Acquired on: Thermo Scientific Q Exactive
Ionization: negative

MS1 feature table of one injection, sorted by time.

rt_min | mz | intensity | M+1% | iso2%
1.04 | 195.811 | 1.6e6 | - | -
1.04 | 116.973 | 1.3e6 | - | -
1.04 | 132.868 | 1.1e6 | - | -
1.04 | 115.004 | 9.3e5 | - | -
1.04 | 187.861 | 8.3e5 | - | -
1.04 | 134.865 | 7.6e5 | - | -
1.04 | 92.928 | 7.4e5 | - | -
1.04 | 103.004 | 6.6e5 | - | -
1.04 | 129.019 | 5.3e5 | - | -
1.04 | 189.858 | 5.1e5 | - | -
1.04 | 94.925 | 4.8e5 | - | -
1.04 | 130.957 | 4.8e5 | - | -
1.04 | 223.020 | 4.5e5 | - | -
1.04 | 118.970 | 4.3e5 | - | -
1.04 | 132.946 | 4.1e5 | - | -
1.04 | 165.019 | 3.5e5 | - | -
1.05 | 122.025 | 5.4e5 | - | -
1.06 | 158.847 | 5.6e5 | - | -
1.06 | 159.879 | 3.2e5 | - | -
1.08 | 99.006 | 1.8e6 | - | -
1.08 | 115.004 | 1.7e6 | - | -
1.08 | 199.805 | 1.6e6 | - | -
1.08 | 78.959 | 1.6e6 | - | -
1.08 | 179.038 | 1.5e6 | - | -
1.08 | 134.865 | 1.4e6 | - | -
1.08 | 92.928 | 1.2e6 | - | -
1.08 | 103.004 | 1.2e6 | - | -
1.08 | 156.001 | 1.0e6 | - | -
1.08 | 156.991 | 9.7e5 | - | -
1.08 | 130.957 | 9.6e5 | - | -
1.08 | 118.970 | 9.3e5 | - | -
1.08 | 223.020 | 9.2e5 | - | -
1.08 | 94.925 | 8.8e5 | - | -
1.08 | 129.019 | 8.6e5 | - | -
1.08 | 88.988 | 8.3e5 | - | -
1.08 | 189.858 | 7.7e5 | - | -
1.08 | 105.989 | 7.5e5 | - | -
1.08 | 165.019 | 5.3e5 | - | -
1.08 | 174.947 | 4.8e5 | - | -
1.08 | 142.996 | 3.6e5 | - | -
